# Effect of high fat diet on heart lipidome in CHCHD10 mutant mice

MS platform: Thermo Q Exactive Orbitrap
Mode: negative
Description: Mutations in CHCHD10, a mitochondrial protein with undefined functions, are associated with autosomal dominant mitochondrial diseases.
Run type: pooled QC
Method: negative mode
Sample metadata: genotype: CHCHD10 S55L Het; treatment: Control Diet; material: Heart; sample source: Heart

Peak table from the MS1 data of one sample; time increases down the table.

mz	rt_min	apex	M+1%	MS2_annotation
797.5337	17.27	2.6e6	46	PG 38:4, C44H79O10P [M-H]-
749.5802	17.30	7.0e6	43	SM 34:0;O2, C39H81N2O6P [M+HCOO]-
688.4919	17.32	3.9e6	43
806.4948	17.32	2.4e6	45	C42H74NNaO10P-
1522.0830	17.32	1.8e6	-
818.5337	17.32	1.4e6	-
1496.0670	17.32	1.2e6	83
722.5127	17.32	1.1e6	47
738.5076	17.35	1.7e8	47
836.5800	17.35	2.2e7	53
878.5910	17.35	6.2e6	60	PC 40:6, C48H84NO8P [M+HCOO]-
1478.0209	17.35	3.6e6	84	C82H147N2O16P2-
786.5283	17.40	3.7e7	45	PS 36:2, C42H78NO10P [M-H]-
852.5752	17.42	4.9e7	54	PC 38:5, C46H82NO8P [M+HCOO]-
862.5959	17.42	4.6e6	55
1504.0361	17.42	3.0e6	100
1548.0964	17.42	2.7e6	-
1572.0989	17.42	1.9e6	109
1523.0863	17.42	1.8e6	55
776.5200	17.42	1.3e6	56
744.5629	17.42	1.2e6	49	C41H78NO10-
764.5228	17.45	1.6e8	49
1530.0497	17.45	2.2e6	103
832.5108	17.45	1.9e6	50
911.5647	17.48	1.3e7	55	PI 40:5, C49H85O13P [M-H]-
764.5953	17.48	1.1e6	50
797.6038	17.50	1.2e7	41
791.5379	17.50	2.9e6	30
848.5440	17.50	2.5e6	77
1549.1012	17.50	2.1e6	54
955.5522	17.50	1.5e6	45	C48H85NaO15P-
818.5459	17.50	1.2e6	-
887.6554	17.50	1.2e6	-
887.5646	17.52	1.7e8	52
761.5814	17.52	2.1e6	48
810.5647	17.57	2.4e7	51	C44H80NO7P [M+HCOO]-
854.5892	17.57	1.7e7	51	PC 38:4, C46H84NO8P [M+HCOO]-
1223.7615	17.57	4.3e6	67
1207.7672	17.62	1.3e7	66
840.5754	17.62	9.5e6	52
816.5763	17.62	3.2e6	43	PC 35:2, C43H82NO8P [M+HCOO]-
899.5648	17.65	6.4e6	54	PI 39:4, C48H85O13P [M-H]-
714.5075	17.67	1.6e8	43
1430.0211	17.67	2.7e6	78	C78H147N2O16P2-
782.4949	17.67	2.1e6	60
866.5913	17.67	1.1e6	54	PC 39:5, C47H84NO8P [M+HCOO]-
1462.0262	17.72	7.5e6	93
814.5002	17.72	3.2e6	62
597.4841	17.72	1.1e6	37
746.5126	17.75	3.9e8	49
836.5441	17.75	4.5e7	52	PS 40:5, C46H80NO10P [M-H]-
1494.0311	17.75	1.2e7	98
1488.0418	17.75	7.5e6	108
580.4941	17.75	4.8e6	45	C35H66NO5-
1456.0359	17.75	2.3e6	77
809.5100	17.75	1.3e6	-
747.5862	17.75	1.2e6	-
1584.0607	17.75	1.1e6	96
740.5235	17.77	1.2e8	45	PE 36:3, C41H76NO8P [M-H]-
776.5219	17.77	1.2e7	50	PE 39:6, C44H76NO8P [M-H]-
1233.7822	17.77	1.7e6	79
812.5443	17.82	1.4e7	53
1520.0464	17.82	5.6e6	90
1514.0555	17.82	3.3e6	95
1482.0509	17.82	1.2e6	92	C82H151N2O16P2-
808.5105	17.82	1.2e6	-
772.5280	17.85	1.7e8	51	C45H75NO7P-
918.5860	17.85	3.7e6	64
1546.0605	17.85	2.4e6	98
840.5158	17.85	1.9e6	53	C46H76NNaO9P-
812.5810	17.88	8.8e6	51	C44H82NO7P [M+HCOO]-
786.5644	17.90	7.3e6	56	C43H81NO9P-
816.5760	17.93	2.3e7	46	PC 35:2, C43H82NO8P [M+HCOO]-
838.5959	17.93	9.3e6	56	C46H84NO7P [M+HCOO]-
761.5332	17.93	2.7e6	47	PG 35:1, C41H79O10P [M-H]-
842.5907	17.93	2.3e6	49	PC 37:3, C45H84NO8P [M+HCOO]-
854.5913	17.95	2.2e7	51	PC 38:4, C46H84NO8P [M+HCOO]-
913.5805	17.95	2.1e7	60	PI 40:4, C49H87O13P [M-H]-
904.6067	17.95	2.9e6	63
896.5866	17.95	1.0e6	-
799.5484	17.98	1.4e6	64	PG 38:3, C44H81O10P [M-H]-
878.5913	18.00	3.1e8	55
868.5629	18.00	3.8e6	53
946.5785	18.00	3.1e6	53	C50H86NNaO12P-
887.5644	18.02	9.8e7	54	PI 38:3, C47H85O13P [M-H]-
1598.1138	18.02	1.7e6	86
764.5230	18.06	6.1e7	48
775.5473	18.07	9.4e6	31
922.5801	18.07	2.2e6	58
1582.1173	18.07	2.1e6	95
709.5515	18.10	1.7e7	41
673.4807	18.10	2.3e6	44	PA 34:1, C37H71O8P [M-H]-
790.5385	18.12	4.9e7	52
708.5452	18.12	1.0e6	-
766.5351	18.17	1.3e7	50
836.5809	18.17	8.3e6	54
788.5805	18.17	4.3e6	44
814.5955	18.20	1.7e6	50
722.5128	18.22	1.4e8	46	C41H74NO7P [M-H]-
752.5228	18.22	1.3e7	51	PE 37:4, C42H76NO8P [M-H]-
